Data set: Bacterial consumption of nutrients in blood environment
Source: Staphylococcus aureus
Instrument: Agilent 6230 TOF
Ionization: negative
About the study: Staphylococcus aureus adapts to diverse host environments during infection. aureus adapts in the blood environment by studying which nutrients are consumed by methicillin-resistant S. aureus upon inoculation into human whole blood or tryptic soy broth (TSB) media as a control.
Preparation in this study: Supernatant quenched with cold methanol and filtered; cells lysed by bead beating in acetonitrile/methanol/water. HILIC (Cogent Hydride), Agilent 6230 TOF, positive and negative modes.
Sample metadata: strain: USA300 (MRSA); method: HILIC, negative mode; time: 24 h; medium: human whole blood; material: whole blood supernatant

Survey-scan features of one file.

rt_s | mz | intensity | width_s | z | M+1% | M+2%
12 | 132.869 | 4.0e4 | 6 | - | - | -
18 | 132.866 | 4.6e4 | 30 | - | - | -
42 | 271.983 | 9.0e4 | 4 | - | - | -
43 | 647.340 | 9.4e4 | 14 | 1 | 49 | 18
43 | 452.059 | 7.8e4 | 4 | - | - | -
43 | 307.049 | 6.7e4 | 12 | 1 | 19 | -
43 | 215.003 | 5.0e4 | 7 | - | - | -
43 | 887.491 | 4.4e4 | 13 | 1 | 67 | 28
43 | 498.927 | 3.6e4 | 7 | - | - | -
44 | 504.172 | 5.8e5 | 9 | 1 | 28 | 26
44 | 203.000 | 5.6e5 | 8 | 1 | 10 | -
44 | 1108.008 | 4.9e5 | 11 | 1 | 29 | 12
44 | 362.966 | 1.6e5 | 11 | 1 | 19 | 23
44 | 199.005 | 1.4e5 | 7 | 1 | 11 | -
44 | 490.156 | 1.4e5 | 9 | 1 | 29 | 22
44 | 204.984 | 1.4e5 | 8 | 1 | 8 | -
44 | 244.906 | 1.4e5 | 7 | 1 | 9 | 94
44 | 220.942 | 9.9e4 | 7 | - | - | -
44 | 520.166 | 8.4e4 | 7 | 1 | 42 | 34
44 | 217.014 | 7.5e4 | 4 | 1 | 13 | -
44 | 222.939 | 6.0e4 | 6 | - | - | -
44 | 248.901 | 4.7e4 | 5 | - | - | -
44 | 448.108 | 4.2e4 | 7 | 1 | 29 | -
44 | 1093.993 | 4.1e4 | 11 | 1 | 31 | -
44 | 382.987 | 3.6e4 | 8 | 1 | 19 | -
44 | 218.996 | 3.4e4 | 8 | - | - | -
45 | 187.005 | 1.8e7 | 7 | 1 | 10 | 7
45 | 172.990 | 1.5e6 | 8 | 1 | 7 | 5
45 | 212.001 | 4.1e5 | 7 | - | - | -
45 | 245.047 | 2.2e5 | 6 | 1 | 14 | -
45 | 397.002 | 2.1e5 | 8 | 1 | 19 | -
45 | 375.020 | 1.9e5 | 6 | 1 | 19 | 13
45 | 392.046 | 1.5e5 | 7 | 1 | 18 | 12
45 | 213.014 | 7.1e4 | 6 | - | - | -
45 | 367.157 | 6.3e4 | 7 | 1 | 23 | -
45 | 400.015 | 6.0e4 | 5 | - | - | -
45 | 498.098 | 5.5e4 | 6 | 1 | 28 | 18
45 | 266.962 | 5.5e4 | 5 | - | - | -
45 | 412.979 | 5.4e4 | 8 | 1 | 16 | 22
45 | 472.999 | 5.0e4 | 5 | 1 | 18 | -
45 | 107.049 | 4.9e4 | 7 | - | - | -
45 | 421.999 | 4.8e4 | 8 | 1 | 33 | -
45 | 273.006 | 4.7e4 | 10 | - | - | -
45 | 455.245 | 4.6e4 | 7 | 1 | 29 | -
45 | 360.995 | 4.2e4 | 4 | 1 | 21 | -
45 | 315.125 | 3.9e4 | 8 | 1 | 23 | -
45 | 427.213 | 3.5e4 | 7 | 1 | 26 | -
46 | 230.011 | 1.2e5 | 10 | - | - | -
46 | 512.267 | 1.0e5 | 10 | 1 | 31 | 11
46 | 369.171 | 7.8e4 | 8 | 1 | 22 | -
46 | 510.252 | 4.5e4 | 11 | - | - | -
48 | 178.841 | 7.4e4 | 10 | 1 | 13 | 97
50 | 473.281 | 7.0e4 | 10 | - | - | -
51 | 398.081 | 2.2e5 | 8 | 1 | 19 | -
51 | 396.083 | 2.1e5 | 8 | - | - | -
51 | 285.706 | 4.6e4 | 12 | - | - | -
51 | 290.911 | 4.4e4 | 8 | - | - | -
52 | 485.281 | 1.0e5 | 7 | 1 | 32 | 8
52 | 222.764 | 5.3e4 | 17 | - | - | -
52 | 153.017 | 4.9e4 | 10 | 1 | 12 | -
52 | 288.914 | 4.5e4 | 8 | - | - | -
53 | 254.879 | 1.4e5 | 7 | - | - | -
53 | 256.876 | 1.1e5 | 7 | - | - | -
53 | 260.054 | 7.1e4 | 7 | - | - | -
53 | 250.737 | 4.3e4 | 14 | - | - | -
53 | 287.703 | 4.2e4 | 12 | - | - | -
53 | 224.761 | 4.1e4 | 15 | - | - | -
53 | 252.884 | 3.8e4 | 7 | - | - | -
53 | 182.823 | 3.5e4 | 7 | - | - | -
54 | 289.993 | 1.8e5 | 6 | 1 | 11 | 51
54 | 999.920 | 1.3e5 | 9 | 1 | 21 | 97
54 | 287.995 | 9.0e4 | 7 | - | - | -
54 | 539.252 | 8.7e4 | 7 | 1 | 37 | 110
54 | 254.980 | 8.1e4 | 14 | - | - | -
54 | 243.754 | 6.8e4 | 18 | - | - | -
54 | 495.303 | 5.9e4 | 6 | 1 | 34 | -
54 | 239.759 | 5.6e4 | 18 | - | - | -
54 | 241.978 | 4.1e4 | 11 | - | - | -
54 | 210.956 | 3.6e4 | 4 | - | - | -
55 | 178.898 | 2.7e5 | 10 | 1 | 6 | -
55 | 176.900 | 2.6e5 | 10 | - | - | -
55 | 241.756 | 1.1e5 | 18 | - | - | -
56 | 982.990 | 1.4e5 | 36 | 1 | 22 | -
56 | 159.970 | 9.6e4 | 10 | - | - | -
57 | 161.984 | 3.0e5 | 11 | 1 | 7 | -
58 | 675.412 | 4.2e5 | 5 | 1 | 38 | 62
58 | 619.352 | 2.8e5 | 5 | 1 | 35 | 70
58 | 673.400 | 2.5e5 | 6 | 1 | 41 | -
58 | 527.266 | 1.8e5 | 5 | 1 | 35 | -
58 | 529.276 | 1.5e5 | 5 | 1 | 32 | -
58 | 655.389 | 1.2e5 | 6 | 1 | 39 | -
58 | 657.398 | 1.2e5 | 6 | 1 | 36 | -
58 | 543.271 | 1.2e5 | 6 | - | - | -
58 | 525.257 | 1.1e5 | 5 | 1 | 32 | -
58 | 521.377 | 1.1e5 | 6 | - | - | -
58 | 573.309 | 1.1e5 | 5 | 1 | 37 | -
58 | 599.327 | 1.0e5 | 5 | 1 | 40 | -
58 | 601.340 | 1.0e5 | 5 | 1 | 39 | -
58 | 577.478 | 9.7e4 | 7 | 1 | 38 | -
58 | 575.320 | 9.7e4 | 4 | - | - | -
58 | 671.387 | 9.3e4 | 6 | 1 | 42 | -
58 | 531.285 | 8.3e4 | 4 | 1 | 34 | -
58 | 649.393 | 8.0e4 | 5 | 1 | 38 | -
58 | 647.384 | 7.7e4 | 5 | - | - | -
58 | 603.347 | 7.0e4 | 5 | 1 | 37 | -
58 | 423.327 | 6.6e4 | 4 | - | - | -
58 | 589.444 | 6.6e4 | 5 | 1 | 40 | -
58 | 206.787 | 6.1e4 | 13 | - | - | -
58 | 204.789 | 4.6e4 | 12 | - | - | -
58 | 627.356 | 4.4e4 | 5 | - | - | -
58 | 551.458 | 4.4e4 | 7 | - | - | -
58 | 651.413 | 4.2e4 | 6 | - | - | -
58 | 645.373 | 3.9e4 | 5 | - | - | -
58 | 627.429 | 3.8e4 | 5 | - | - | -
58 | 528.343 | 3.7e4 | 6 | - | - | -
58 | 557.298 | 3.7e4 | 8 | - | - | -
59 | 80.916 | 1.3e6 | 17 | - | - | -
59 | 78.918 | 1.3e6 | 17 | - | - | -
59 | 595.491 | 6.6e5 | 6 | 1 | 39 | 12
59 | 593.475 | 5.6e5 | 5 | 1 | 40 | -
59 | 539.429 | 4.0e5 | 5 | 1 | 36 | -
59 | 126.921 | 3.6e5 | 16 | - | - | -
59 | 124.923 | 3.4e5 | 17 | - | - | -
59 | 537.413 | 3.2e5 | 4 | 1 | 36 | -
59 | 465.355 | 2.1e5 | 4 | 1 | 31 | -
59 | 591.458 | 2.1e5 | 4 | 1 | 40 | -
59 | 463.341 | 1.9e5 | 4 | 1 | 28 | -
59 | 545.281 | 1.9e5 | 5 | 1 | 32 | -
59 | 547.294 | 1.8e5 | 5 | 1 | 32 | -
59 | 447.343 | 1.7e5 | 5 | - | - | -
59 | 503.342 | 1.5e5 | 5 | - | - | -
59 | 467.368 | 1.4e5 | 4 | - | - | -
59 | 617.339 | 1.4e5 | 5 | 1 | 37 | -
59 | 567.458 | 1.4e5 | 5 | 1 | 38 | -
59 | 573.447 | 1.4e5 | 4 | - | - | -
59 | 501.334 | 1.4e5 | 7 | - | - | -
59 | 445.328 | 1.3e5 | 4 | 1 | 33 | -
59 | 473.299 | 1.3e5 | 4 | 1 | 30 | -
59 | 509.371 | 1.1e5 | 4 | - | - | -
59 | 631.451 | 1.1e5 | 5 | - | - | -
59 | 461.335 | 1.1e5 | 5 | - | - | -
59 | 499.322 | 1.1e5 | 6 | 1 | 31 | -
59 | 549.299 | 1.1e5 | 5 | 1 | 36 | -
59 | 529.356 | 1.1e5 | 6 | - | - | -
59 | 563.291 | 1.0e5 | 4 | 1 | 33 | -
59 | 505.329 | 1.0e5 | 7 | - | - | -
59 | 401.241 | 9.6e4 | 5 | - | - | -
59 | 210.930 | 8.9e4 | 6 | - | - | -
59 | 531.372 | 8.5e4 | 6 | - | - | -
59 | 565.299 | 8.2e4 | 4 | 1 | 30 | -
59 | 549.444 | 8.1e4 | 6 | 1 | 36 | -
59 | 637.382 | 8.1e4 | 6 | 1 | 38 | 85
59 | 439.340 | 7.9e4 | 5 | - | - | -
59 | 555.293 | 7.6e4 | 6 | - | - | -
59 | 561.282 | 7.4e4 | 4 | - | - | -
59 | 533.379 | 7.2e4 | 5 | - | - | -
59 | 475.330 | 7.1e4 | 5 | - | - | -
59 | 609.444 | 6.7e4 | 6 | - | - | -
59 | 589.310 | 6.5e4 | 6 | - | - | -
59 | 613.441 | 6.4e4 | 6 | 1 | 36 | -
59 | 471.207 | 6.4e4 | 4 | - | - | -
59 | 659.411 | 6.3e4 | 6 | 1 | 38 | 42
59 | 541.264 | 5.8e4 | 5 | - | - | -
59 | 497.326 | 5.7e4 | 4 | - | - | -
59 | 547.425 | 5.6e4 | 5 | - | - | -
59 | 563.422 | 5.3e4 | 6 | - | - | -
59 | 559.458 | 5.3e4 | 5 | - | - | -
59 | 539.268 | 5.1e4 | 5 | - | - | -
59 | 615.329 | 5.1e4 | 4 | - | - | -
59 | 633.426 | 4.8e4 | 4 | - | - | -
59 | 545.411 | 4.8e4 | 5 | 1 | 41 | -
59 | 537.278 | 4.4e4 | 4 | - | - | -
59 | 238.885 | 4.4e4 | 13 | - | - | -
59 | 617.461 | 4.4e4 | 5 | - | - | -
59 | 447.193 | 4.2e4 | 4 | - | - | -
59 | 212.927 | 4.2e4 | 8 | - | - | -
59 | 635.381 | 4.1e4 | 6 | - | - | -
59 | 513.350 | 4.1e4 | 5 | - | - | -
59 | 587.430 | 4.1e4 | 5 | - | - | -
59 | 425.240 | 3.9e4 | 4 | - | - | -
59 | 603.425 | 3.8e4 | 6 | - | - | -
59 | 192.938 | 3.7e4 | 5 | - | - | -
59 | 270.047 | 3.5e4 | 7 | - | - | -
59 | 236.888 | 3.5e4 | 5 | - | - | -
59 | 561.407 | 3.5e4 | 4 | - | - | -
60 | 277.143 | 1.3e6 | 4 | 1 | 19 | -
60 | 302.011 | 8.3e5 | 6 | 1 | 18 | 7
60 | 355.203 | 3.8e5 | 4 | - | - | -
60 | 311.167 | 3.8e5 | 12 | 1 | 20 | -
60 | 325.183 | 3.1e5 | 12 | 1 | 22 | -
60 | 307.202 | 2.1e5 | 4 | - | - | -
60 | 335.233 | 2.0e5 | 4 | 1 | 21 | 62
60 | 297.152 | 1.4e5 | 13 | - | - | -
60 | 399.153 | 1.3e5 | 4 | - | - | -
60 | 401.153 | 1.3e5 | 4 | - | - | -
60 | 271.225 | 1.1e5 | 4 | - | - | -
60 | 379.197 | 1.1e5 | 4 | 1 | 23 | -
60 | 399.223 | 5.7e4 | 6 | - | - | -
60 | 495.394 | 5.5e4 | 6 | - | - | -
60 | 285.128 | 4.9e4 | 5 | - | - | -
60 | 194.933 | 4.2e4 | 9 | - | - | -
60 | 425.161 | 4.1e4 | 4 | - | - | -
61 | 173.007 | 1.4e7 | 8 | 1 | 7 | 2
61 | 329.151 | 1.6e6 | 5 | 1 | 19 | -
61 | 129.018 | 1.0e6 | 8 | 1 | 6 | -
61 | 85.029 | 5.4e5 | 7 | 1 | 5 | -
61 | 373.102 | 4.2e5 | 4 | - | - | -
61 | 375.101 | 4.1e5 | 3 | - | - | -
61 | 293.174 | 2.8e5 | 4 | - | - | -
61 | 115.001 | 1.6e5 | 10 | - | - | -
61 | 111.007 | 1.5e5 | 7 | - | - | -
61 | 339.201 | 1.2e5 | 12 | 1 | 27 | -
61 | 160.840 | 7.7e4 | 11 | - | - | -
61 | 162.837 | 6.9e4 | 11 | - | - | -
61 | 351.227 | 6.1e4 | 4 | - | - | -
61 | 155.009 | 4.5e4 | 10 | - | - | -
61 | 246.042 | 3.6e4 | 11 | - | - | -
62 | 275.035 | 2.1e5 | 4 | - | - | -
62 | 163.038 | 1.2e5 | 5 | - | - | -
62 | 218.966 | 1.2e5 | 4 | - | - | -
62 | 410.220 | 1.0e5 | 5 | - | - | -
62 | 277.032 | 1.0e5 | 5 | - | - | -
62 | 456.171 | 4.8e4 | 5 | - | - | -
63 | 258.096 | 1.1e5 | 4 | - | - | -
63 | 237.984 | 8.9e4 | 25 | - | - | -
63 | 178.815 | 5.1e4 | 11 | - | - | -
63 | 257.938 | 4.6e4 | 31 | - | - | -
63 | 294.075 | 4.5e4 | 4 | - | - | -
64 | 165.053 | 1.4e6 | 5 | 1 | 10 | 60
64 | 201.031 | 1.2e6 | 5 | - | - | -
64 | 157.049 | 6.0e5 | 4 | - | - | -
64 | 240.042 | 2.0e5 | 4 | - | - | -
64 | 263.038 | 1.8e5 | 4 | - | - | -
64 | 204.063 | 1.5e5 | 6 | - | - | -
64 | 189.073 | 1.0e5 | 4 | - | - | -
64 | 365.207 | 8.6e4 | 4 | - | - | -
64 | 579.318 | 8.2e4 | 4 | - | - | -
64 | 262.039 | 6.6e4 | 5 | - | - | -
64 | 124.983 | 6.4e4 | 6 | - | - | -
64 | 562.259 | 6.0e4 | 6 | - | - | -
64 | 228.985 | 5.9e4 | 14 | - | - | -
64 | 204.987 | 5.1e4 | 9 | - | - | -
64 | 343.151 | 4.3e4 | 4 | - | - | -
64 | 195.074 | 4.2e4 | 4 | - | - | -
64 | 159.099 | 3.8e4 | 4 | - | - | -
65 | 217.026 | 2.4e5 | 6 | - | - | -
65 | 229.052 | 1.4e5 | 5 | - | - | -
65 | 457.235 | 9.8e4 | 5 | 1 | 28 | -
65 | 219.020 | 8.7e4 | 4 | - | - | -
65 | 556.299 | 4.2e4 | 9 | - | - | -
65 | 435.247 | 4.0e4 | 5 | - | - | -
66 | 175.059 | 1.5e6 | 5 | - | - | -
66 | 131.070 | 8.9e5 | 5 | 1 | 7 | -
66 | 103.003 | 7.8e5 | 5 | 1 | 4 | -
66 | 315.118 | 6.2e5 | 5 | 1 | 17 | 4
66 | 181.049 | 3.5e5 | 6 | - | - | -
66 | 169.043 | 3.5e5 | 5 | 1 | 7 | -
66 | 503.133 | 2.4e5 | 4 | - | - | -
66 | 145.014 | 2.0e5 | 6 | - | - | -
66 | 185.003 | 1.7e5 | 4 | - | - | -
66 | 433.234 | 1.3e5 | 6 | 1 | 25 | -
66 | 216.050 | 1.1e5 | 4 | - | - | -
66 | 397.045 | 1.0e5 | 4 | - | - | -
66 | 409.234 | 4.9e4 | 6 | - | - | -
66 | 180.024 | 3.5e4 | 5 | - | - | -
66 | 199.007 | 3.5e4 | 6 | - | - | -
67 | 117.053 | 7.5e5 | 5 | 1 | 6 | -
67 | 153.031 | 5.3e5 | 6 | 1 | 6 | 39
67 | 117.018 | 4.8e5 | 5 | 1 | 6 | -
67 | 188.998 | 2.5e5 | 7 | - | - | -
67 | 59.014 | 1.6e5 | 6 | - | - | -
67 | 205.033 | 1.5e5 | 6 | - | - | -
67 | 413.055 | 5.9e4 | 3 | - | - | -
67 | 504.157 | 5.6e4 | 5 | - | - | -
68 | 191.018 | 9.0e6 | 5 | 1 | 7 | 2
68 | 379.033 | 7.6e5 | 4 | - | - | -
68 | 405.029 | 1.9e5 | 3 | - | - | -
68 | 1108.009 | 1.1e5 | 5 | 1 | 32 | -
68 | 335.044 | 6.9e4 | 4 | - | - | -
68 | 421.005 | 5.2e4 | 3 | - | - | -
68 | 349.060 | 4.7e4 | 3 | - | - | -
68 | 619.036 | 4.3e4 | 3 | - | - | -
68 | 206.078 | 3.8e4 | 5 | - | - | -
69 | 147.029 | 1.2e6 | 6 | 1 | 6 | 18
69 | 161.044 | 3.8e5 | 7 | 1 | 7 | -
69 | 416.132 | 1.2e5 | 9 | - | - | -
69 | 133.006 | 8.0e4 | 5 | - | - | -
69 | 448.305 | 6.8e4 | 4 | 1 | 31 | -
69 | 264.055 | 5.9e4 | 10 | - | - | -
69 | 484.281 | 5.5e4 | 4 | - | - | -
69 | 87.008 | 5.4e4 | 13 | - | - | -
69 | 212.011 | 5.1e4 | 7 | - | - | -
69 | 208.072 | 3.9e4 | 4 | - | - | -
69 | 139.014 | 3.5e4 | 7 | - | - | -
69 | 80.974 | 9.6e6 | 31 | 1 | 1 | 36
69 | 197.806 | 1.8e6 | 5 | - | - | -
69 | 195.809 | 1.4e6 | 5 | 1 | 2 | -
69 | 199.803 | 8.9e5 | 5 | - | - | -
69 | 124.999 | 7.8e5 | 5 | 1 | 4 | 35
69 | 89.024 | 6.5e5 | 6 | 1 | 4 | -
69 | 200.096 | 2.8e5 | 5 | - | - | -
69 | 201.800 | 2.0e5 | 5 | - | - | -
69 | 132.867 | 1.6e5 | 6 | - | - | -
69 | 241.011 | 1.5e5 | 7 | - | - | -
69 | 347.143 | 1.1e5 | 7 | - | - | -
69 | 162.837 | 9.9e4 | 5 | - | - | -
69 | 226.031 | 9.4e4 | 6 | - | - | -
69 | 160.840 | 9.2e4 | 5 | - | - | -
69 | 193.814 | 8.4e4 | 5 | - | - | -
69 | 92.927 | 8.0e4 | 5 | - | - | -
69 | 305.078 | 6.9e4 | 9 | 1 | 22 | -
69 | 190.050 | 6.7e4 | 5 | - | - | -
69 | 194.056 | 6.2e4 | 6 | - | - | -
69 | 94.924 | 6.1e4 | 5 | - | - | -
69 | 243.011 | 6.0e4 | 6 | - | - | -
69 | 70.945 | 5.4e4 | 5 | - | - | -
69 | 96.968 | 4.9e4 | 7 | - | - | -
69 | 198.806 | 4.5e4 | 4 | - | - | -
69 | 164.834 | 3.5e4 | 5 | - | - | -
70 | 61.988 | 4.5e6 | 24 | - | - | -
70 | 955.972 | 1.3e6 | 40 | 1 | 22 | 37
70 | 175.980 | 1.1e5 | 8 | - | - | -
70 | 172.841 | 6.8e4 | 6 | - | - | -
70 | 174.838 | 6.8e4 | 6 | - | - | -
70 | 238.047 | 6.0e4 | 7 | - | - | -
70 | 75.008 | 4.1e4 | 9 | - | - | -
70 | 176.835 | 4.1e4 | 4 | - | - | -
70 | 390.087 | 3.9e4 | 7 | 1 | 31 | -
70 | 72.942 | 3.6e4 | 5 | - | - | -
70 | 63.992 | 3.5e4 | 22 | - | - | -
71 | 174.038 | 3.0e5 | 8 | - | - | -
71 | 133.048 | 1.8e5 | 8 | 1 | 8 | -
71 | 188.054 | 1.7e5 | 7 | - | - | -
71 | 195.033 | 1.2e5 | 8 | - | - | -
71 | 176.038 | 4.0e4 | 8 | - | - | -
72 | 183.041 | 6.2e5 | 9 | 1 | 8 | 41
72 | 119.034 | 3.9e5 | 10 | 1 | 5 | -
72 | 254.078 | 3.1e5 | 12 | 1 | 13 | 33
72 | 153.867 | 7.6e4 | 16 | - | - | -
72 | 495.302 | 6.2e4 | 16 | 1 | 37 | -
72 | 210.060 | 6.1e4 | 7 | - | - | -
72 | 148.066 | 5.1e4 | 7 | - | - | -
72 | 155.864 | 5.0e4 | 16 | - | - | -
72 | 245.052 | 4.1e4 | 7 | - | - | -
72 | 267.105 | 4.0e4 | 6 | - | - | -
72 | 182.030 | 3.7e4 | 6 | - | - | -
73 | 105.018 | 5.6e4 | 10 | - | - | -
73 | 157.009 | 5.0e4 | 12 | - | - | -
73 | 161.984 | 3.9e4 | 9 | - | - | -
73 | 234.990 | 3.8e4 | 14 | - | - | -
74 | 149.007 | 2.5e5 | 7 | - | - | -
75 | 177.038 | 3.2e5 | 11 | 1 | 8 | -
75 | 149.042 | 2.8e5 | 11 | - | - | -
75 | 175.038 | 1.7e5 | 7 | - | - | -
75 | 144.922 | 1.2e5 | 7 | 1 | 13 | -
75 | 313.076 | 6.2e4 | 10 | 1 | 18 | -
75 | 354.138 | 5.0e4 | 9 | - | - | -
75 | 223.045 | 4.5e4 | 11 | - | - | -
75 | 485.280 | 3.4e4 | 4 | - | - | -
76 | 228.985 | 9.3e4 | 16 | - | - | -
76 | 298.029 | 6.6e4 | 8 | - | - | -
76 | 300.028 | 6.4e4 | 8 | - | - | -
76 | 256.964 | 4.5e4 | 7 | - | - | -
77 | 214.956 | 6.3e4 | 10 | - | - | -
77 | 216.952 | 6.2e4 | 9 | - | - | -
77 | 285.080 | 3.7e4 | 10 | - | - | -
78 | 359.049 | 6.6e4 | 9 | 1 | 19 | -
78 | 443.177 | 4.1e4 | 13 | - | - | -
78 | 111.012 | 3.7e4 | 6 | - | - | -
79 | 135.028 | 7.8e5 | 10 | 1 | 6 | -
79 | 134.892 | 4.7e5 | 21 | 1 | 13 | 37
79 | 311.167 | 4.2e5 | 11 | 1 | 20 | 8
79 | 325.183 | 3.4e5 | 11 | 1 | 20 | 8
79 | 297.151 | 1.5e5 | 12 | 1 | 20 | 9
79 | 339.199 | 1.2e5 | 12 | 1 | 23 | 12
79 | 271.065 | 7.4e4 | 9 | 1 | 16 | -
79 | 593.476 | 5.5e4 | 6 | 1 | 42 | -
79 | 595.491 | 5.0e4 | 6 | 1 | 38 | -
79 | 539.427 | 4.7e4 | 5 | 1 | 37 | -
79 | 537.411 | 3.5e4 | 5 | - | - | -
80 | 124.987 | 9.3e4 | 9 | - | - | -
80 | 390.176 | 5.3e4 | 13 | - | - | -
81 | 164.010 | 9.1e5 | 7 | - | - | -
81 | 128.034 | 8.8e5 | 7 | - | - | -
81 | 195.809 | 5.5e5 | 7 | - | - | -
81 | 166.009 | 3.3e5 | 7 | - | - | -
81 | 257.076 | 2.1e5 | 6 | - | - | -
81 | 179.054 | 1.7e5 | 8 | - | - | -
81 | 376.162 | 1.6e5 | 9 | - | - | -
81 | 190.018 | 8.1e4 | 7 | - | - | -
81 | 201.800 | 7.9e4 | 7 | - | - | -
81 | 370.160 | 6.9e4 | 12 | - | - | -
81 | 378.159 | 6.1e4 | 8 | - | - | -
81 | 303.055 | 5.9e4 | 5 | - | - | -
81 | 207.961 | 5.4e4 | 9 | - | - | -
81 | 422.111 | 5.3e4 | 9 | - | - | -
81 | 160.059 | 4.7e4 | 12 | - | - | -
81 | 377.161 | 3.9e4 | 6 | - | - | -
81 | 132.029 | 3.8e4 | 11 | - | - | -
81 | 207.810 | 3.7e4 | 6 | - | - | -
